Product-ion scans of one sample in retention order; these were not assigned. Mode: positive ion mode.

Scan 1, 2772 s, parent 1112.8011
DOMINANT	227.200	283.263
INTERMEDIATE	255.231

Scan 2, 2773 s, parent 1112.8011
DOMINANT	283.311
INTERMEDIATE	227.228	255.263	1095.920

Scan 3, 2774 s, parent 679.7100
DOMINANT	184.073	185.077	186.078
INTERMEDIATE	187.081	340.357

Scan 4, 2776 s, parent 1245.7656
DOMINANT	392.341	954.947	1040.384	1043.111	1088.317	1104.115	1116.163	1228.017	1229.624
INTERMEDIATE	321.072	386.349	417.509	467.760	601.533	628.847	652.483	743.757	880.123	903.213	1087.075	1095.711	1132.359	1134.226	1166.724	1187.105	1204.897	1216.480	1228.962

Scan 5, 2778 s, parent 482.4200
DOMINANT	434.418
INTERMEDIATE	435.421	482.423
MINOR	140.143	418.423	464.482

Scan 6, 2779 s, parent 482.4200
DOMINANT	464.808
INTERMEDIATE	463.751
MINOR	418.815	422.662	446.826

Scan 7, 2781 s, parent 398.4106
DOMINANT	381.654
INTERMEDIATE	299.315	369.288
MINOR	301.335	314.252	323.380	357.194	389.957

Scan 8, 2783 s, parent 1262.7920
DOMINANT	422.828	671.007	771.612	915.637	929.888	972.123	989.724	1020.729	1060.930	1125.917	1142.808	1150.207	1159.007	1214.016	1245.346
INTERMEDIATE	336.339	395.472	477.080	669.152	940.138	973.775	1014.629	1036.782	1068.254	1118.130	1177.224	1197.561	1219.975

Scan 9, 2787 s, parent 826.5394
DOMINANT	184.158	808.836
INTERMEDIATE	283.353	284.337	641.847	714.836	739.722	767.698	792.963	809.693
MINOR	228.193	470.393	512.865	513.716	643.670	685.986	713.802	766.486	768.832	783.600	790.861	818.431

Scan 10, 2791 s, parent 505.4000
DOMINANT	449.477
MINOR	445.668	459.697	486.774	488.491

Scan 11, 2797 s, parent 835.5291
DOMINANT	475.443	479.455	497.423	817.770
INTERMEDIATE	356.279	575.757	611.878	748.451	751.053	775.904	776.994	818.494
MINOR	508.808	525.503	541.527	549.621	553.547	581.527	650.694	701.063	705.954	743.975	759.670	778.005	791.281

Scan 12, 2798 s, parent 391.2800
DOMINANT	149.075	279.252
INTERMEDIATE	113.155	167.101	261.299
MINOR	149.962	280.123

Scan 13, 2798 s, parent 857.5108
DOMINANT	283.112	575.674	597.681
MINOR	615.786

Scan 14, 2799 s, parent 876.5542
DOMINANT	547.690	691.852	818.939	858.905	859.968
INTERMEDIATE	299.214	301.143	549.678	575.708	615.820	622.619	650.716	689.313	689.972	696.842	700.600	733.783	743.868	764.909	778.902	813.858	816.868	817.995	840.927	841.908	843.054	857.935	864.645

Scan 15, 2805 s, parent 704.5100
DOMINANT	184.073
INTERMEDIATE	185.077	186.077

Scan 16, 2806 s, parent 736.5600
DOMINANT	184.073
INTERMEDIATE	185.077	551.493
MINOR	95.085	186.078	211.038	313.273	347.257	506.129	549.476	550.495	563.523

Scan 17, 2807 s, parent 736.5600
DOMINANT	551.679
INTERMEDIATE	549.662	550.695	678.701
MINOR	184.075	390.359	660.633	718.826

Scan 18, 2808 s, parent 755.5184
DOMINANT	184.073	207.998
INTERMEDIATE	120.966	262.050	549.487	571.469
MINOR	155.010

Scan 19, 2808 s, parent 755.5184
DOMINANT	208.106	549.696	571.718	615.742	669.677	738.831
INTERMEDIATE	184.101	262.263	519.539	658.898	664.844	682.804	697.818	698.832	711.693	739.697
MINOR	208.804	426.439	500.400	570.727	578.930	597.829	643.839	644.881	657.755	681.928	683.743	693.594

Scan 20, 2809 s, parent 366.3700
DOMINANT	111.152	123.131	167.966	184.206	198.128	226.250
INTERMEDIATE	81.088	127.030	166.129	204.261	235.287	250.121	332.244

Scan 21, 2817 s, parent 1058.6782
DOMINANT	572.768	896.839
INTERMEDIATE	309.346	323.393	554.794	627.851	734.810	763.779	809.674	939.872	1041.016	1042.007
MINOR	563.671	664.812	675.654	689.537	796.699	799.223	817.062	838.048	884.811	895.567	930.650	945.964	960.814	999.250	1012.998	1043.502

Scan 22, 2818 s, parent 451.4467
DOMINANT	151.136	395.448	434.529
INTERMEDIATE	95.114	109.119	111.144	137.128	165.170	179.194	223.273	233.265	267.314	293.347	307.365	349.419	377.456	392.681
MINOR	396.233	406.473	416.444

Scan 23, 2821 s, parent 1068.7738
DOMINANT	227.201	255.232	283.263

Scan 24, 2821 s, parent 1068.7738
DOMINANT	255.265	283.316
INTERMEDIATE	227.252	1052.055
MINOR	797.829

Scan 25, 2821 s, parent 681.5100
DOMINANT	184.073
INTERMEDIATE	185.077	186.077
MINOR	187.081

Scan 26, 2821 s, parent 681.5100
DOMINANT	184.138	185.092
INTERMEDIATE	186.118
MINOR	187.175	663.896

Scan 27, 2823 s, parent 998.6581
DOMINANT	512.690	836.874
INTERMEDIATE	494.755	674.838	981.014
MINOR	513.564	625.602	627.819	887.033

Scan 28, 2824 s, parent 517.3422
DOMINANT	475.471
INTERMEDIATE	461.513
MINOR	419.344

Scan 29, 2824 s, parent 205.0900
DOMINANT	149.086
INTERMEDIATE	104.113	145.176	187.169

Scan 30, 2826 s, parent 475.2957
DOMINANT	419.376
INTERMEDIATE	363.280
MINOR	420.012

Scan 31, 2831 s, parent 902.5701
DOMINANT	227.200
INTERMEDIATE	184.073	228.204	817.495
MINOR	133.086	155.880	203.840	255.231	309.282	323.780	344.121	418.854	432.402	436.097	703.428

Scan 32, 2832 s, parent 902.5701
DOMINANT	789.896	790.944	817.691	884.971
INTERMEDIATE	574.919	575.785	605.742	619.823	624.787	632.788	642.750	648.778	676.546	717.956	722.749	750.932	772.095	787.999	842.834	843.804	844.677	857.874	863.574	866.972	867.957	875.749	884.036	885.810

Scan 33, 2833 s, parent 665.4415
DOMINANT	607.582	609.641	647.866
INTERMEDIATE	553.518	608.604	646.883
MINOR	402.457	420.802	541.601	601.854	604.991	605.745	618.730	620.715	630.230	649.042

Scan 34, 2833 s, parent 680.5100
DOMINANT	184.073
INTERMEDIATE	185.077	186.077

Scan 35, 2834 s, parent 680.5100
DOMINANT	184.162
INTERMEDIATE	185.153	186.133

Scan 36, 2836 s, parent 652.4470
DOMINANT	495.265	551.328	607.390
MINOR	386.173

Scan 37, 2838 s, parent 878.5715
DOMINANT	287.018	860.922
INTERMEDIATE	573.683	766.850	818.897	819.725	820.812	842.824	843.865	845.020	861.855
MINOR	269.331	288.104	575.802	615.742	623.593	627.889	700.710	779.833	780.874	791.776	793.674	801.916	802.827	803.882	817.848	837.821	858.908

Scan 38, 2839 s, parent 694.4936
DOMINANT	184.073
INTERMEDIATE	495.265	551.329
MINOR	607.389

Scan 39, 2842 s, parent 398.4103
DOMINANT	282.315	380.388
INTERMEDIATE	324.360	338.377	368.389
MINOR	284.332	300.327	310.307	324.329	350.378	354.373	370.399

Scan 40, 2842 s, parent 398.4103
DOMINANT	381.455
INTERMEDIATE	113.130	324.730	370.754	379.701
MINOR	268.316	286.810	295.707	336.690	337.650	343.425	362.670

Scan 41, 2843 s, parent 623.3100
DOMINANT	606.302
INTERMEDIATE	322.152	567.683	604.800

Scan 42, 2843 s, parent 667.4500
DOMINANT	509.208	565.270	621.333
INTERMEDIATE	377.115	453.148	537.239
MINOR	116.106	311.294	321.051	481.173	535.472	555.250	593.300	607.527

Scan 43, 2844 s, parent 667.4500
DOMINANT	611.548	621.538
INTERMEDIATE	649.734
MINOR	555.543	565.583	607.884	609.602	622.303

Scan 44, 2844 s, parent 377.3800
DOMINANT	109.134	123.095	167.195	191.201
INTERMEDIATE	95.114	97.136	111.068	121.105	139.112	151.167	165.209	179.222	251.067	265.316	293.335	321.370	360.344
MINOR	83.113	237.257

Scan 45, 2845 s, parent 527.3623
DOMINANT	471.301
INTERMEDIATE	415.239	527.362

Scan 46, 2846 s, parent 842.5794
DOMINANT	184.073
INTERMEDIATE	264.269	463.220	464.222	486.207
MINOR	283.015	339.290	361.271	485.205

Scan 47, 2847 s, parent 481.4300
DOMINANT	197.243	340.391
INTERMEDIATE	138.177	140.132	463.561	464.553
MINOR	425.439

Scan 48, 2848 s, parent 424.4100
DOMINANT	407.500
INTERMEDIATE	365.444
MINOR	102.108	139.114	395.710

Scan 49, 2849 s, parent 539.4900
DOMINANT	482.260	483.426	491.685	521.731	522.482
INTERMEDIATE	479.762	492.673	493.579	494.679	506.175	520.706
MINOR	282.224	284.267	427.417	441.403	476.690	479.104	490.676	495.578	504.597	507.616

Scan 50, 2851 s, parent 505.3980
DOMINANT	487.654
MINOR	448.742	459.677	460.518	469.667	486.656	496.432

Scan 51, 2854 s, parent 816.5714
DOMINANT	631.884	798.833
INTERMEDIATE	184.158	731.766	780.862	782.895	799.801
MINOR	210.205	534.454	562.439	575.745	630.931	703.817	704.875	755.741	758.843	772.677	789.166	797.888

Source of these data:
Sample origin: Homo sapiens
MS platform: LTQ Orbitrap Velos
Method: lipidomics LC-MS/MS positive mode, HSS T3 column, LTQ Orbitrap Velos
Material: primary human airway epithelial cells
Time: 24 h
Treatment: icMERS-CoV infection
Dataset: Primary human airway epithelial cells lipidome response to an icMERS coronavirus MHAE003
